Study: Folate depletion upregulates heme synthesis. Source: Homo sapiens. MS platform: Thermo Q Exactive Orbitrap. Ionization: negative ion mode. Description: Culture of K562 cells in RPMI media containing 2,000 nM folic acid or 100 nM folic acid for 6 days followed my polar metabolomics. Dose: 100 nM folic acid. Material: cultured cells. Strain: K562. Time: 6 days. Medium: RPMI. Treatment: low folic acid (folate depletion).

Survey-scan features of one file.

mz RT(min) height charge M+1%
726.750 19.44 1.2e5 - -
693.764 19.44 1.1e5 1 29
779.734 19.44 1.1e5 1 16
620.785 19.44 1.1e5 - -
640.781 19.44 1.0e5 1 27
885.698 19.44 9.1e4 - -
567.801 19.44 7.9e4 - -
408.855 19.47 2.5e5 1 8
628.772 19.47 2.0e5 - -
355.873 19.47 1.6e5 1 10
375.869 19.47 1.6e5 1 7
840.704 19.47 1.4e5 - -
681.755 19.47 9.3e4 - -
648.768 19.47 8.2e4 1 27
416.842 19.49 5.0e5 1 8
456.834 19.49 2.4e5 - -
522.805 19.49 1.6e5 - -
562.799 19.49 1.1e5 - -
244.905 19.51 7.6e5 1 3
310.877 19.51 5.2e5 1 3
350.870 19.51 4.5e5 - -
472.808 19.51 1.7e5 - -
644.746 19.51 1.4e5 - -
538.779 19.51 1.3e5 - -
424.829 19.51 1.1e5 - -
363.860 19.51 7.9e4 - -
578.773 19.51 7.8e4 - -
432.816 19.53 2.9e5 1 9
660.719 19.53 7.4e4 - -
366.844 19.55 2.9e5 - -
448.789 19.55 2.6e5 1 8
178.934 19.55 1.2e5 - -
488.782 19.55 1.2e5 - -
554.755 19.55 1.1e5 - -
326.851 19.56 3.9e5 - -
570.728 19.56 8.8e4 - -
382.818 19.58 2.6e5 - -
464.763 19.58 2.1e5 1 11
504.756 19.58 1.2e5 - -
586.702 19.58 8.5e4 - -
520.730 19.60 1.4e5 - -
182.931 19.62 7.5e5 1 4
342.825 19.62 5.3e5 1 4
398.792 19.62 3.1e5 1 4
480.737 19.62 2.3e5 1 5
156.952 19.62 2.2e5 - -
140.940 19.62 1.5e5 - -
200.942 19.62 1.5e5 - -
602.676 19.62 1.1e5 1 8
143.108 19.65 2.6e5 - -
536.703 19.65 1.3e5 - -
618.652 19.65 1.2e5 1 11
400.790 19.67 9.5e4 - -
95.986 19.69 7.6e5 - -
74.968 19.69 3.1e5 - -
496.711 19.73 4.4e5 1 6
320.843 19.73 1.9e5 1 6
552.677 19.73 1.6e5 1 6
116.963 19.73 9.5e4 - -
774.538 19.73 7.5e4 - -
414.766 19.75 5.5e5 1 5
458.756 19.75 9.8e4 - -
634.625 19.76 1.7e5 - -
236.848 19.76 9.4e4 - -
474.730 19.78 3.0e5 1 6
612.644 19.78 2.2e5 - -
554.677 19.78 9.1e4 - -
516.681 19.78 7.9e4 - -
512.685 19.80 6.6e5 1 4
216.916 19.80 4.0e5 - -
338.815 19.80 3.7e5 1 4
298.861 19.80 2.2e5 - -
650.599 19.80 2.0e5 1 16
240.857 19.80 2.0e5 - -
172.926 19.80 1.8e5 - -
596.668 19.80 1.3e5 - -
378.769 19.80 1.1e5 - -
314.851 19.80 1.0e5 - -
200.903 19.84 6.1e5 - -
436.774 19.84 3.5e5 1 7
614.642 19.84 1.5e5 1 15
254.871 19.84 1.4e5 - -
570.650 19.84 1.0e5 - -
260.905 19.84 1.0e5 - -
177.931 19.84 8.8e4 - -
236.871 19.84 7.5e4 - -
568.652 19.86 1.7e5 - -
636.623 19.86 1.1e5 - -
172.917 19.87 1.7e5 - -
254.863 19.87 1.2e5 - -
199.909 19.87 1.0e5 - -
293.831 19.87 8.4e4 - -
750.558 19.87 8.3e4 - -
772.540 19.87 7.3e4 - -
239.862 19.87 7.3e4 - -
139.975 19.91 7.7e5 - -
95.986 19.91 7.5e5 - -
156.939 19.91 7.4e4 - -
232.905 19.95 7.5e4 - -
94.993 19.98 4.3e5 - -
135.030 20.06 4.1e5 - -
235.121 20.13 1.8e5 - -
464.763 20.26 9.7e4 - -
135.030 20.27 7.2e5 - -
94.993 20.27 5.0e5 - -
100.986 20.27 4.3e5 - -
260.879 20.27 2.5e5 - -
382.818 20.27 1.1e5 - -
448.789 20.27 7.6e4 - -
326.851 20.35 1.7e5 - -
366.844 20.35 8.6e4 - -
432.815 20.46 8.0e4 - -
94.993 20.60 4.7e5 - -
90.971 20.71 2.2e5 - -
94.993 20.75 4.5e5 - -
135.030 20.75 3.3e5 - -
143.108 20.75 2.0e5 - -
135.030 20.89 3.6e5 - -
